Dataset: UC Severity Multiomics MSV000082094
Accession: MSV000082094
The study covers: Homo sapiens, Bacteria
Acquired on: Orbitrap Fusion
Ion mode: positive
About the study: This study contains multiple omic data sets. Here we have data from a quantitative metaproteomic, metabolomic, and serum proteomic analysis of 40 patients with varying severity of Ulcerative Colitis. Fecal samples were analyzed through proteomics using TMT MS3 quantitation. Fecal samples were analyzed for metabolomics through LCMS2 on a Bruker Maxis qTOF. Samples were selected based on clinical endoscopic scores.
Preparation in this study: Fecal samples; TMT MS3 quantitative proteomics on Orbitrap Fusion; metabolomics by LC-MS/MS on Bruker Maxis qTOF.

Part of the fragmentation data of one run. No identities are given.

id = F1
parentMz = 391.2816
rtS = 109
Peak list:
{178.0486, 100%}
{196.0589, 38%}
{136.0382, 36%}
{149.0248, 18%}
{154.0529, 8%}
{179.0486, 8%}
{132.9965, 7%}
{329.1917, 7%}
{204.1158, 6%}
{137.0401, 6%}
{314.0537, 6%}
{93.0690, 5%}
$$$$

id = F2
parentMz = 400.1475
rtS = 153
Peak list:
{188.0695, 100%}
{146.0579, 58%}
{189.0768, 14%}
{132.0785, 10%}
{159.0912, 7%}
{144.0802, 6%}
{190.0805, 6%}
{143.0729, 5%}
{84.0823, 5%}
{127.0511, 4%}
{145.0813, 4%}
{148.0689, 3%}
{195.1389, 3%}
{205.0903, 3%}
{350.1371, 3%}
{153.0495, 3%}
{233.1304, 3%}
{335.0695, 3%}
{129.0618, 3%}
{147.0569, 3%}
{337.1978, 3%}
{154.0575, 3%}
$$$$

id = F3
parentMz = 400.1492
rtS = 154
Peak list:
{188.0694, 100%}
{146.0599, 36%}
{189.0764, 13%}
{144.0821, 9%}
{205.0926, 7%}
{170.0590, 7%}
{159.0967, 6%}
{136.0369, 5%}
{160.0788, 5%}
{142.0674, 5%}
{118.0662, 5%}
{196.0585, 4%}
{226.1273, 4%}
{248.1223, 4%}
{162.0882, 4%}
{123.0463, 4%}
{256.1046, 4%}
{224.9814, 4%}
{179.1185, 4%}
{186.1116, 4%}
{190.0818, 4%}
{136.0619, 4%}
$$$$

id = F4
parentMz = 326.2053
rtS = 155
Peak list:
{293.0546, 100%}
{311.0651, 51%}
{249.0649, 44%}
{265.0590, 33%}
{224.0325, 27%}
{283.0682, 25%}
{267.0696, 19%}
{196.0389, 15%}
{237.0629, 11%}
{214.0505, 10%}
{193.0776, 8%}
{180.0416, 8%}
{192.0675, 8%}
{192.0968, 7%}
{246.0425, 7%}
{265.0961, 7%}
{127.0417, 6%}
{209.0727, 6%}
{263.1031, 5%}
{194.0799, 5%}
{172.0773, 5%}
{183.0931, 5%}
$$$$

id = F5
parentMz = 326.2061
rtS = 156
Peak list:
{293.0536, 100%}
{311.0661, 63%}
{249.0658, 50%}
{265.0583, 27%}
{283.0716, 15%}
{221.0709, 14%}
{192.0669, 13%}
{267.0780, 12%}
{237.0681, 9%}
{224.0340, 9%}
{193.0740, 7%}
{196.0360, 7%}
{181.0742, 7%}
{107.0611, 7%}
{209.0748, 6%}
{132.1007, 6%}
{252.0278, 5%}
{158.1013, 5%}
{263.1089, 5%}
{84.0438, 4%}
{168.0638, 4%}
{263.0616, 4%}
$$$$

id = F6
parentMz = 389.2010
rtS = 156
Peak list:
{178.0472, 100%}
{136.0379, 73%}
{196.0586, 67%}
{108.0455, 10%}
{197.0621, 10%}
{149.0243, 8%}
{154.0455, 7%}
{178.0835, 5%}
{137.0432, 5%}
{128.1044, 5%}
{179.0492, 4%}
{292.0401, 4%}
{369.0674, 4%}
{129.1097, 4%}
{195.0710, 4%}
{109.0286, 4%}
{140.0747, 4%}
{191.0495, 3%}
{243.0787, 3%}
{110.0702, 3%}
{132.0822, 3%}
{167.0325, 3%}
$$$$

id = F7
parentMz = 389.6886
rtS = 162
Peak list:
{196.0589, 100%}
{178.0484, 71%}
{197.0606, 10%}
{136.0379, 9%}
{179.0520, 8%}
{243.1303, 4%}
{369.0739, 4%}
{201.1242, 3%}
{111.0730, 3%}
{154.0477, 3%}
{197.1233, 2%}
{215.1340, 2%}
{137.0390, 2%}
{152.0689, 2%}
$$$$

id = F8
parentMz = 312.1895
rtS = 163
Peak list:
{279.0373, 100%}
{235.0469, 38%}
{297.0526, 35%}
{179.0564, 17%}
{223.0432, 16%}
{224.0304, 16%}
{195.0528, 16%}
{253.0588, 14%}
{249.0643, 14%}
{251.0432, 13%}
{136.0379, 11%}
{196.0339, 11%}
{136.0775, 8%}
{110.0716, 8%}
{132.0415, 8%}
{221.0706, 8%}
{167.0561, 7%}
{162.1084, 7%}
{252.0257, 7%}
{269.0483, 7%}
{112.0894, 6%}
{294.1886, 6%}
$$$$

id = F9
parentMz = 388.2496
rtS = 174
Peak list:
{178.0483, 100%}
{196.0589, 70%}
{136.0378, 48%}
{152.0686, 6%}
{108.0421, 4%}
{110.0684, 2%}
{154.0498, 2%}
{386.2256, 2%}
$$$$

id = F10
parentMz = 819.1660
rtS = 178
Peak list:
{447.0687, 100%}
{429.0578, 44%}
{385.0664, 23%}
{448.0714, 22%}
{403.0793, 13%}
{430.0668, 13%}
{449.0716, 9%}
{470.0809, 5%}
{404.0806, 4%}
{408.0941, 4%}
{143.0737, 3%}
{298.0884, 3%}
{386.0641, 3%}
{624.1186, 3%}
{270.0245, 2%}
{358.1762, 2%}
{157.0982, 2%}
$$$$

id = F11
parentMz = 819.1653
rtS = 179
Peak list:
{447.0681, 100%}
{429.0589, 47%}
{448.0702, 24%}
{403.0802, 14%}
{385.0651, 10%}
{430.0572, 8%}
{270.0335, 4%}
{449.0823, 4%}
{470.0808, 3%}
{404.0926, 3%}
{451.0716, 3%}
{431.0687, 3%}
{386.0700, 3%}
{466.0728, 2%}
{623.1865, 2%}
{298.0998, 2%}
$$$$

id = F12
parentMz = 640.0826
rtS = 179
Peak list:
{445.0333, 100%}
{383.0306, 57%}
{444.0204, 40%}
{267.9885, 27%}
{427.0242, 26%}
{325.1851, 20%}
{178.0480, 18%}
{440.2459, 16%}
{384.0369, 16%}
{196.0583, 13%}
{230.1142, 11%}
{401.0387, 11%}
{269.9917, 10%}
{424.2549, 10%}
{381.0391, 9%}
{476.2877, 9%}
{184.1055, 8%}
{525.2608, 8%}
{405.2144, 8%}
{201.1229, 8%}
{447.0363, 8%}
{387.0881, 8%}
$$$$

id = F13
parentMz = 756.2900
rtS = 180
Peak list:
{316.0997, 100%}
{298.0898, 76%}
{196.0580, 41%}
{154.0499, 27%}
{143.0692, 25%}
{203.0886, 18%}
{185.0781, 16%}
{178.0474, 16%}
{280.0790, 16%}
{220.0579, 13%}
{317.1020, 11%}
{262.0685, 8%}
{113.0593, 8%}
{145.0508, 8%}
{97.0279, 7%}
{197.0582, 7%}
{243.1252, 6%}
{281.0843, 6%}
{221.0989, 6%}
{127.0392, 6%}
{155.0680, 6%}
{208.0547, 5%}
$$$$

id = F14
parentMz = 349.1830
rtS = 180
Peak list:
{349.1826, 100%}
{178.0492, 42%}
{136.0385, 20%}
{108.0420, 18%}
{239.0842, 16%}
{300.1081, 16%}
{157.0753, 13%}
{129.1039, 13%}
{187.0889, 12%}
{130.0813, 10%}
{154.0521, 10%}
{84.0465, 9%}
{104.0523, 9%}
{299.1096, 9%}
{194.0953, 8%}
{208.0727, 8%}
{113.1105, 8%}
{185.1166, 8%}
{188.0709, 7%}
{221.0855, 7%}
{253.0972, 7%}
{116.0689, 7%}
$$$$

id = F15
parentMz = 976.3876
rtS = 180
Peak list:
{316.0996, 100%}
{298.0898, 32%}
{143.0703, 21%}
{203.0908, 19%}
{221.1006, 18%}
{537.1976, 14%}
{279.1445, 14%}
{317.1033, 11%}
{196.0585, 10%}
{145.0430, 7%}
{738.2786, 7%}
{594.2276, 7%}
{536.2047, 6%}
{145.0764, 6%}
{280.1462, 6%}
{97.0299, 5%}
{185.0796, 5%}
{115.0404, 5%}
{384.1549, 5%}
{133.0466, 5%}
{518.1840, 5%}
{299.0956, 5%}
$$$$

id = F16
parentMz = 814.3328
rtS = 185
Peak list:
{316.1004, 100%}
{298.0884, 37%}
{143.0697, 32%}
{317.1008, 23%}
{196.0594, 17%}
{185.0786, 16%}
{154.0488, 11%}
{178.0480, 10%}
{280.0795, 9%}
{299.0924, 8%}
{155.0664, 7%}
{220.0549, 6%}
{536.2047, 5%}
{127.0361, 4%}
{261.1300, 4%}
{161.0802, 4%}
{208.0560, 4%}
{204.0888, 3%}
{197.0561, 3%}
{201.1213, 3%}
{85.0300, 3%}
{257.1119, 3%}
$$$$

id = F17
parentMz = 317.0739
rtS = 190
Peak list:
{136.0377, 100%}
{108.0436, 70%}
{281.0519, 61%}
{146.0227, 46%}
{299.0620, 34%}
{164.0331, 33%}
{118.0293, 11%}
{137.0419, 11%}
{282.0547, 9%}
{300.0661, 9%}
{80.0487, 9%}
{165.0348, 5%}
{109.0463, 4%}
{120.0813, 4%}
{132.0441, 4%}
{147.0293, 3%}
{119.0132, 3%}
{133.1040, 3%}
{283.0350, 3%}
{253.0572, 3%}
{110.0592, 2%}
{301.0652, 2%}
$$$$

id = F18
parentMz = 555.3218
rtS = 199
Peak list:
{267.1273, 100%}
{86.0962, 26%}
{311.1859, 13%}
{268.1324, 12%}
{312.1732, 8%}
{269.1349, 8%}
{87.0999, 8%}
{215.1355, 7%}
{229.1183, 7%}
{314.0809, 7%}
{192.0591, 5%}
{170.0669, 5%}
{296.1275, 5%}
{326.1789, 5%}
{164.0723, 5%}
{250.1156, 5%}
{157.0803, 5%}
{196.0939, 5%}
{365.1974, 5%}
{193.0489, 5%}
{253.1160, 5%}
{266.1336, 5%}
$$$$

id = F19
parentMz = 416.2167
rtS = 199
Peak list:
{273.1221, 100%}
{274.1242, 28%}
{210.0794, 22%}
{143.1156, 13%}
{260.0910, 12%}
{416.2106, 11%}
{138.0935, 10%}
{381.1916, 9%}
{129.1039, 9%}
{213.1647, 9%}
{226.1177, 8%}
{187.1046, 8%}
{136.0398, 7%}
{184.0973, 7%}
{285.1511, 7%}
{132.0997, 7%}
{251.1511, 7%}
{317.1711, 7%}
{232.1432, 7%}
{299.0627, 7%}
{186.1646, 7%}
{414.2320, 7%}
$$$$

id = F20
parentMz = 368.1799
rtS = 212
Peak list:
{335.1001, 100%}
{353.1116, 55%}
{334.0776, 19%}
{352.0961, 15%}
{265.0588, 14%}
{291.1066, 8%}
{307.1007, 7%}
{278.0862, 5%}
{309.1209, 5%}
{325.1133, 5%}
{283.0685, 5%}
{237.0621, 4%}
{349.0727, 3%}
{333.0864, 3%}
{351.1008, 3%}
{252.0237, 3%}
{292.0452, 3%}
{218.0689, 3%}
{249.0557, 3%}
{209.0694, 3%}
{161.0557, 3%}
{308.0766, 3%}
$$$$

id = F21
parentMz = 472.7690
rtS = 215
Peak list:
{317.1103, 100%}
{243.1323, 35%}
{335.1227, 26%}
{215.1378, 25%}
{329.1088, 22%}
{206.1144, 16%}
{330.1169, 16%}
{471.2283, 14%}
{199.1742, 13%}
{201.1224, 13%}
{318.1122, 13%}
{248.1381, 12%}
{197.1276, 12%}
{86.0967, 11%}
{229.1146, 11%}
{231.1716, 11%}
{133.0855, 10%}
{228.1280, 10%}
{470.1901, 10%}
{120.0792, 10%}
{171.1131, 10%}
{185.1666, 10%}
$$$$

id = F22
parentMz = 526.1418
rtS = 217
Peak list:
{508.1333, 100%}
{490.1214, 66%}
{526.1410, 47%}
{509.1336, 26%}
{491.1234, 21%}
{510.1326, 9%}
{492.1300, 8%}
{472.1229, 6%}
{136.0743, 5%}
{489.0928, 4%}
{159.0886, 4%}
{480.1466, 4%}
{86.0998, 4%}
{195.1138, 3%}
{473.1050, 3%}
{488.0995, 3%}
{506.1098, 3%}
{223.1559, 3%}
{215.1470, 3%}
{393.0884, 3%}
{462.1176, 3%}
{251.1007, 3%}
$$$$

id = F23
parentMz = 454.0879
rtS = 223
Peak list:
{400.0527, 100%}
{418.1026, 61%}
{436.1111, 59%}
{418.0632, 45%}
{419.1025, 24%}
{401.0565, 19%}
{416.0841, 19%}
{180.0668, 19%}
{434.0911, 18%}
{419.0712, 17%}
{144.0827, 13%}
{180.1006, 10%}
{328.0768, 10%}
{390.1077, 9%}
{420.1053, 9%}
{372.0537, 9%}
{421.1432, 9%}
{438.1180, 9%}
{374.0734, 9%}
{265.0491, 7%}
{239.1319, 7%}
{344.0691, 7%}
$$$$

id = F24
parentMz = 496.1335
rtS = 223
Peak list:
{180.0636, 100%}
{299.0628, 57%}
{317.0748, 35%}
{162.0538, 21%}
{134.0596, 12%}
{476.1059, 11%}
{478.1166, 10%}
{120.0776, 9%}
{325.0821, 9%}
{164.0308, 8%}
{318.0789, 8%}
{160.0340, 7%}
{163.0559, 7%}
{180.0971, 7%}
{106.0676, 6%}
{181.0474, 6%}
{458.0869, 6%}
{118.0831, 6%}
{197.1305, 6%}
{155.0865, 6%}
{188.0767, 6%}
{215.1355, 6%}
$$$$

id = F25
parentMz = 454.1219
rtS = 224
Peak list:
{400.0532, 100%}
{418.0673, 69%}
{418.0983, 61%}
{436.1081, 54%}
{401.0573, 26%}
{419.0659, 25%}
{454.1236, 20%}
{437.1120, 16%}
{268.0589, 15%}
{434.1273, 12%}
{374.0717, 11%}
{439.1509, 11%}
{390.1048, 11%}
{180.0604, 10%}
{435.1100, 10%}
{372.0549, 10%}
{435.1457, 10%}
{144.0785, 9%}
{434.0959, 9%}
{416.0717, 9%}
{421.1333, 8%}
{159.0919, 8%}
$$$$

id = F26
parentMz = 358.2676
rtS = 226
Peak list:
{162.0533, 100%}
{180.0638, 87%}
{321.0479, 23%}
{106.0641, 20%}
{279.0385, 19%}
{339.0556, 17%}
{134.0570, 13%}
{120.0813, 8%}
{148.0758, 7%}
{322.0560, 6%}
{235.0456, 6%}
{81.0733, 6%}
{152.0910, 6%}
{227.0769, 6%}
{340.0670, 6%}
{245.1864, 6%}
{253.1062, 6%}
{100.0787, 6%}
{285.0786, 5%}
{166.0775, 5%}
{109.0655, 5%}
{213.0651, 5%}
$$$$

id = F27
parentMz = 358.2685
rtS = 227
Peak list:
{162.0539, 100%}
{180.0638, 79%}
{134.0587, 19%}
{339.0577, 18%}
{321.0476, 12%}
{106.0648, 12%}
{279.0408, 5%}
{322.0519, 4%}
{278.0685, 3%}
{223.0609, 3%}
{237.0688, 3%}
{277.0632, 3%}
{223.0448, 3%}
{321.0821, 2%}
$$$$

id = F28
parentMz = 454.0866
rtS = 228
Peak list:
{400.0529, 100%}
{418.0638, 56%}
{401.0561, 24%}
{372.0613, 13%}
{419.0647, 13%}
{421.1362, 10%}
{344.0634, 9%}
{436.0741, 8%}
{439.1460, 6%}
{416.0806, 6%}
{420.0757, 5%}
{328.0747, 5%}
{356.0645, 5%}
{374.0745, 4%}
{434.0929, 4%}
{392.0895, 4%}
{316.0676, 3%}
{437.0820, 3%}
{390.0715, 3%}
{403.1223, 3%}
{180.1011, 3%}
{417.1386, 3%}
$$$$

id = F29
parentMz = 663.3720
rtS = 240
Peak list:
{663.3735, 100%}
{206.1167, 52%}
{180.1021, 13%}
{277.1134, 11%}
{277.1874, 10%}
{278.1870, 8%}
{460.2945, 7%}
{229.1490, 6%}
{499.3245, 6%}
{150.0615, 6%}
{113.0583, 6%}
{436.1213, 6%}
{437.1140, 6%}
{178.0432, 5%}
{211.0741, 5%}
{146.0638, 5%}
{441.2279, 5%}
{205.0934, 5%}
{259.1284, 5%}
{212.1076, 5%}
{324.1526, 5%}
{219.1546, 5%}
$$$$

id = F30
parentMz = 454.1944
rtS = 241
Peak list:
{330.1170, 100%}
{329.1085, 66%}
{311.1005, 41%}
{312.1069, 32%}
{401.0419, 18%}
{180.1031, 17%}
{331.1215, 17%}
{400.0547, 14%}
{418.0601, 12%}
{257.0885, 12%}
{313.1057, 11%}
{199.1814, 11%}
{419.0464, 10%}
{120.0757, 8%}
{239.0684, 8%}
{312.1432, 8%}
{268.0620, 8%}
{454.1977, 7%}
{247.1317, 7%}
{222.1150, 7%}
{418.0997, 7%}
{436.1808, 7%}
$$$$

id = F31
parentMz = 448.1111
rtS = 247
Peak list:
{412.0877, 100%}
{430.0991, 90%}
{414.1040, 29%}
{431.1006, 27%}
{413.0919, 24%}
{448.1092, 23%}
{432.1117, 19%}
{384.0951, 10%}
{180.1002, 7%}
{402.1010, 7%}
{356.0985, 6%}
{415.1061, 5%}
{433.1239, 5%}
{130.0630, 5%}
{178.0491, 4%}
{132.0446, 4%}
{340.1093, 4%}
{134.0574, 3%}
{136.0365, 3%}
{271.1524, 3%}
{160.0370, 3%}
{238.0852, 2%}
$$$$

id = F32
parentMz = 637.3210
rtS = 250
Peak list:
{344.1685, 100%}
{343.1651, 27%}
{345.1757, 24%}
{637.3159, 18%}
{469.2586, 10%}
{120.0831, 10%}
{150.0885, 8%}
{198.1501, 7%}
{460.1647, 7%}
{138.0976, 7%}
{407.0870, 7%}
{132.0759, 6%}
{159.0907, 6%}
{186.0842, 6%}
{336.2069, 6%}
{369.1937, 6%}
{191.0321, 6%}
{201.0454, 5%}
{512.2318, 5%}
{265.1352, 5%}
{166.0888, 5%}
{336.1214, 5%}
$$$$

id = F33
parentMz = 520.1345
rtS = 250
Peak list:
{502.1205, 100%}
{484.1109, 84%}
{520.1346, 36%}
{485.1141, 25%}
{503.1315, 23%}
{486.1297, 16%}
{187.1467, 12%}
{466.1125, 12%}
{140.0773, 11%}
{227.1131, 9%}
{180.1030, 9%}
{206.0770, 8%}
{114.0648, 8%}
{293.1858, 8%}
{430.0041, 8%}
{226.1219, 7%}
{121.0680, 7%}
{295.1079, 7%}
{504.1322, 7%}
{167.0743, 7%}
{215.1401, 7%}
{102.0586, 7%}
$$$$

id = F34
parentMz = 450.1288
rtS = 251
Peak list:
{432.1160, 100%}
{414.1075, 90%}
{412.0860, 40%}
{430.0991, 39%}
{433.1268, 21%}
{415.1067, 20%}
{450.1232, 20%}
{386.1097, 13%}
{180.1031, 13%}
{159.0885, 12%}
{355.1182, 12%}
{431.1032, 12%}
{376.1650, 10%}
{313.1099, 9%}
{430.3280, 9%}
{239.1423, 8%}
{187.0856, 8%}
{448.1099, 8%}
{95.0869, 7%}
{167.0928, 7%}
{166.0862, 7%}
{123.0882, 7%}
$$$$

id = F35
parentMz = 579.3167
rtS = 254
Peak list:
{180.0997, 100%}
{181.1022, 23%}
{305.1884, 7%}
{543.2371, 7%}
{168.1022, 6%}
{275.1335, 6%}
{177.1121, 5%}
{182.1138, 5%}
{283.0674, 5%}
{322.1028, 5%}
{270.0764, 5%}
{285.1079, 5%}
{418.2420, 5%}
{171.0628, 5%}
{243.1492, 5%}
{128.0713, 5%}
{141.1016, 5%}
{201.1285, 5%}
{276.1719, 5%}
{180.0523, 4%}
{239.0435, 4%}
{251.1339, 4%}
$$$$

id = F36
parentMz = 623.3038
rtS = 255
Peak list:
{180.1012, 100%}
{181.1033, 11%}
{305.1863, 10%}
{340.1455, 6%}
{319.1281, 6%}
{87.0459, 5%}
{166.0853, 5%}
{452.2115, 5%}
{215.0769, 5%}
{258.1648, 4%}
{120.0802, 4%}
{287.1361, 4%}
{152.0452, 4%}
{303.1587, 4%}
{297.1299, 4%}
{478.2002, 4%}
{568.1097, 4%}
{159.0830, 4%}
{479.2047, 4%}
{338.1169, 4%}
{276.1047, 4%}
{183.0678, 3%}
$$$$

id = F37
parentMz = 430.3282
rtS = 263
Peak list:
{430.3241, 100%}
{273.2226, 16%}
{128.0687, 16%}
{199.1028, 13%}
{180.0994, 11%}
{173.1277, 10%}
{428.3180, 9%}
{158.1149, 9%}
{109.0689, 8%}
{299.2298, 8%}
{256.2119, 8%}
{412.3126, 7%}
{273.1312, 7%}
{81.0705, 7%}
{154.0524, 7%}
{356.2594, 6%}
{184.1211, 6%}
{198.0759, 6%}
{133.0957, 6%}
{183.1484, 6%}
{165.1337, 5%}
{129.0681, 5%}
$$$$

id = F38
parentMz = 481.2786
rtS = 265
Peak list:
{187.1451, 100%}
{243.1369, 98%}
{171.1149, 89%}
{315.2288, 88%}
{161.1295, 71%}
{159.1166, 70%}
{309.1840, 64%}
{209.1304, 62%}
{245.1523, 60%}
{233.1508, 60%}
{213.1640, 59%}
{157.0990, 57%}
{183.1127, 52%}
{203.1034, 51%}
{241.1560, 49%}
{375.2485, 48%}
{133.0996, 48%}
{145.0991, 46%}
{211.1463, 46%}
{185.1310, 45%}
{215.1785, 44%}
{197.1305, 44%}
$$$$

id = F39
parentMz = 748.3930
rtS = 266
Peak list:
{180.1011, 100%}
{305.1846, 15%}
{181.1041, 12%}
{387.1872, 7%}
{444.2128, 5%}
{306.1913, 4%}
{748.3850, 3%}
{503.2448, 3%}
{267.1184, 3%}
{445.2077, 2%}
{269.1409, 2%}
$$$$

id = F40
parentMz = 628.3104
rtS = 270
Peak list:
{430.3266, 100%}
{431.3347, 26%}
{488.3290, 16%}
{180.1021, 10%}
{397.1978, 7%}
{299.2393, 5%}
{327.1557, 5%}
{448.3441, 5%}
{181.1030, 4%}
{344.1793, 4%}
{210.1073, 4%}
{317.2597, 4%}
{116.0735, 4%}
{303.1655, 4%}
{399.1852, 4%}
{124.0453, 4%}
{379.1986, 4%}
{336.1226, 4%}
{235.1363, 3%}
{267.0206, 3%}
{170.0819, 3%}
{552.2795, 3%}
$$$$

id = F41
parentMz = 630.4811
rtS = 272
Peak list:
{430.3330, 100%}
{180.1016, 28%}
{431.3300, 21%}
{178.0457, 16%}
{593.1577, 9%}
{220.0617, 9%}
{327.1680, 8%}
{299.1477, 8%}
{244.1652, 8%}
{134.0744, 8%}
{194.1169, 8%}
{308.0932, 7%}
{628.2833, 7%}
{317.1197, 7%}
{150.0882, 7%}
{506.1371, 7%}
{213.1189, 7%}
{130.0844, 6%}
{448.3593, 6%}
{418.2119, 6%}
{135.0432, 6%}
{195.0785, 6%}
$$$$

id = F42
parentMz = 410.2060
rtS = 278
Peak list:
{377.1473, 100%}
{395.1568, 68%}
{263.0759, 12%}
{351.1614, 12%}
{265.0604, 11%}
{240.1278, 11%}
{286.1285, 11%}
{333.1585, 9%}
{285.1133, 9%}
{268.1166, 9%}
{269.1190, 9%}
{269.0635, 8%}
{242.1333, 8%}
{374.0663, 8%}
{267.1080, 7%}
{215.1176, 7%}
{240.0995, 7%}
{356.2643, 6%}
{97.0671, 6%}
{148.0758, 6%}
{147.0549, 6%}
{161.1168, 5%}
$$$$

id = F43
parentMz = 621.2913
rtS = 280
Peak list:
{329.1126, 100%}
{285.1244, 29%}
{621.2933, 26%}
{311.0997, 17%}
{330.1142, 17%}
{180.1012, 15%}
{619.2821, 14%}
{312.1014, 8%}
{168.1015, 6%}
{255.1404, 6%}
{331.1183, 5%}
{267.1148, 5%}
{126.0855, 5%}
{148.0768, 5%}
{197.0786, 5%}
{330.1829, 5%}
{243.1869, 4%}
{228.0688, 4%}
{304.0870, 4%}
{317.1345, 4%}
{496.2005, 4%}
{317.1056, 4%}
$$$$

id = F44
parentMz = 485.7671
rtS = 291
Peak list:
{168.1010, 100%}
{180.1003, 97%}
{293.1843, 86%}
{388.2212, 32%}
{400.2247, 25%}
{126.0912, 25%}
{275.1737, 21%}
{294.1853, 21%}
{233.1237, 15%}
{169.1042, 15%}
{150.0894, 13%}
{181.1031, 12%}
{389.2175, 10%}
{209.1255, 9%}
{305.1845, 9%}
{261.1082, 8%}
{326.1844, 8%}
{411.2976, 8%}
{327.1902, 7%}
{328.1932, 6%}
{134.0945, 6%}
{251.1300, 6%}
$$$$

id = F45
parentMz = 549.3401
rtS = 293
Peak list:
{300.1820, 100%}
{299.1726, 58%}
{301.1816, 23%}
{425.2610, 18%}
{549.3378, 14%}
{424.2599, 8%}
{426.2748, 8%}
{257.1624, 7%}
{547.3538, 5%}
{427.2753, 5%}
{302.1924, 5%}
{365.0947, 4%}
{270.0384, 3%}
{236.1487, 3%}
{461.1859, 3%}
{133.0549, 3%}
{139.0465, 3%}
{382.2598, 3%}
{426.1450, 3%}
{316.0730, 2%}
{107.0834, 2%}
{153.0459, 2%}
$$$$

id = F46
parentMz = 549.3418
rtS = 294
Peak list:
{300.1797, 100%}
{299.1726, 42%}
{301.1851, 21%}
{425.2623, 18%}
{426.2639, 14%}
{261.1050, 13%}
{424.2505, 12%}
{168.0958, 5%}
{547.3524, 5%}
{189.1270, 5%}
{285.1503, 5%}
{384.0729, 4%}
{180.0971, 4%}
{87.0452, 4%}
{235.1237, 4%}
{247.1037, 4%}
{249.0745, 4%}
{163.0820, 3%}
{445.2115, 3%}
{204.0746, 3%}
{214.0479, 3%}
{302.1879, 3%}
$$$$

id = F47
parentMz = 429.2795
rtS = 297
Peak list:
{391.1619, 100%}
{409.1741, 85%}
{429.2813, 73%}
{410.1786, 44%}
{231.1003, 43%}
{392.1714, 25%}
{427.1863, 19%}
{159.1173, 18%}
{426.2932, 12%}
{145.1040, 12%}
{365.1879, 12%}
{173.0609, 11%}
{309.1720, 11%}
{356.2685, 10%}
{414.3455, 10%}
{273.2245, 10%}
{155.0598, 9%}
{279.0434, 9%}
{209.1501, 9%}
{213.1654, 8%}
{152.0657, 8%}
{246.1492, 7%}
$$$$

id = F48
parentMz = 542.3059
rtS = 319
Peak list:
{510.0894, 100%}
{528.1031, 66%}
{492.0766, 35%}
{349.0779, 14%}
{335.2335, 13%}
{331.0699, 12%}
{236.0888, 10%}
{154.0438, 10%}
{488.2791, 9%}
{375.0506, 6%}
{482.1036, 6%}
{303.0784, 5%}
{159.1142, 5%}
{464.0817, 5%}
{185.0947, 5%}
{355.2661, 5%}
{173.1354, 4%}
{136.0400, 4%}
{506.2876, 4%}
{175.1151, 4%}
{131.0824, 4%}
{151.1502, 4%}
$$$$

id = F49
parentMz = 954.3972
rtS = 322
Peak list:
{546.1171, 100%}
{547.1160, 41%}
{548.1318, 14%}
{612.0594, 6%}
{528.1197, 5%}
{671.2721, 5%}
{521.2845, 5%}
{237.1445, 5%}
{524.3173, 5%}
$$$$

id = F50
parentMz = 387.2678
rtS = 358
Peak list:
{387.2708, 100%}
{201.1606, 12%}
{133.1031, 9%}
{147.1191, 9%}
{372.1977, 8%}
{229.0787, 6%}
{121.1001, 6%}
{213.1652, 6%}
{135.1124, 6%}
{289.1019, 6%}
{125.0251, 6%}
{271.1673, 6%}
{234.1471, 5%}
{333.6812, 5%}
$$$$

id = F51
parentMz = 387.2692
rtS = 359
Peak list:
{387.2693, 100%}
{140.1079, 11%}
{211.1481, 10%}
{149.1302, 9%}
{98.9858, 8%}
{187.1503, 8%}
{151.0077, 8%}
{95.0849, 8%}
{147.0276, 8%}
{215.1777, 6%}
{111.0802, 6%}
{140.0611, 6%}
{123.0809, 6%}
{193.0561, 6%}
{284.2315, 6%}
{175.1273, 5%}
{209.0775, 5%}
$$$$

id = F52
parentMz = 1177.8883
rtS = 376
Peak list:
{357.2770, 100%}
{785.5895, 68%}
{375.2881, 49%}
{786.5926, 32%}
{358.2809, 20%}
{376.2889, 9%}
{767.5781, 8%}
{787.6012, 8%}
{393.2968, 6%}
{768.5789, 4%}
{359.2823, 3%}
{339.2654, 3%}
{394.2974, 3%}
$$$$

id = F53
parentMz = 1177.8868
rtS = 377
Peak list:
{357.2759, 100%}
{785.5891, 66%}
{375.2887, 47%}
{786.5945, 37%}
{358.2790, 26%}
{787.5983, 11%}
{376.2913, 10%}
{767.5795, 7%}
{393.2923, 5%}
{768.5848, 5%}
{359.2836, 4%}
{394.3025, 3%}
{788.6064, 2%}
$$$$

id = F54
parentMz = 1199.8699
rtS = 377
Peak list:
{415.2792, 100%}
{807.5725, 72%}
{808.5760, 43%}
{416.2819, 25%}
{433.2909, 16%}
{809.5749, 9%}
{434.2904, 5%}
{417.2889, 3%}
$$$$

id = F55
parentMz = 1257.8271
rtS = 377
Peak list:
{473.2388, 100%}
{475.2386, 26%}
{474.2441, 23%}
{865.5319, 15%}
{866.5336, 12%}
{867.5265, 8%}
{829.5504, 5%}
{473.3193, 4%}
{868.5283, 3%}
{476.2389, 3%}
{865.6364, 3%}
{434.2992, 3%}
$$$$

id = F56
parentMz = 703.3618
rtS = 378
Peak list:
{266.1878, 100%}
{326.2078, 24%}
{183.1131, 16%}
{147.0807, 15%}
{267.1935, 12%}
{285.2007, 12%}
{473.3263, 10%}
{327.1997, 10%}
{109.0647, 9%}
{182.1027, 9%}
{386.2406, 9%}
{135.0840, 9%}
{255.1193, 8%}
{182.0812, 8%}
{195.0666, 8%}
{315.1371, 8%}
{345.2564, 8%}
{267.1224, 8%}
{397.3070, 8%}
{311.1553, 7%}
{151.0742, 7%}
{137.0514, 7%}
$$$$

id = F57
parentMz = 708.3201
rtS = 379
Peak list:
{708.3210, 100%}
{266.1934, 24%}
{648.3081, 22%}
{588.2821, 14%}
{167.0872, 11%}
{267.1957, 10%}
{397.2985, 10%}
{157.0844, 8%}
{272.1204, 7%}
{116.0584, 6%}
{528.2543, 6%}
{264.1724, 6%}
{468.2285, 6%}
{335.2253, 6%}
{355.2000, 6%}
{222.1568, 5%}
{261.2232, 5%}
{311.1447, 5%}
{113.0617, 5%}
{95.0868, 5%}
{563.2769, 5%}
{149.0599, 5%}
$$$$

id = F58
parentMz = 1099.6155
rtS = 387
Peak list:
{572.2959, 100%}
{573.3004, 28%}
{1099.6312, 14%}
{550.3034, 6%}
{574.3106, 6%}
{492.3103, 5%}
{573.3784, 4%}
{567.2769, 3%}
{363.2355, 3%}
{528.3214, 3%}
{575.3134, 3%}
{1097.5000, 3%}
{497.2151, 3%}
{281.0935, 3%}
{870.4828, 3%}
{196.0645, 2%}
{423.2558, 2%}
{503.2745, 2%}
{573.2225, 2%}
{318.2565, 2%}
$$$$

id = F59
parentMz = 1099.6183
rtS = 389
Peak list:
{572.2897, 100%}
{573.2938, 44%}
{1099.6295, 14%}
{574.2899, 12%}
{493.3159, 7%}
{555.2983, 7%}
{164.0816, 7%}
{313.2815, 7%}
{293.2112, 7%}
{569.3049, 7%}
{571.2582, 6%}
{568.2828, 6%}
{226.0704, 6%}
{528.3430, 6%}
{567.2870, 6%}
{598.3091, 6%}
{573.3503, 5%}
$$$$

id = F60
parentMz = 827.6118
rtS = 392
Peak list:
{282.2764, 100%}
{300.2857, 46%}
{283.2786, 23%}
{301.2928, 8%}
{264.2678, 8%}
{284.2827, 4%}
{492.3173, 4%}
{572.2820, 4%}
{397.1893, 4%}
{219.1008, 3%}
{550.3134, 3%}
{125.0966, 3%}
{303.1931, 2%}
{280.1328, 2%}
{361.2722, 2%}
{421.1902, 2%}
{409.1578, 2%}
{350.2455, 2%}
{123.1186, 2%}
$$$$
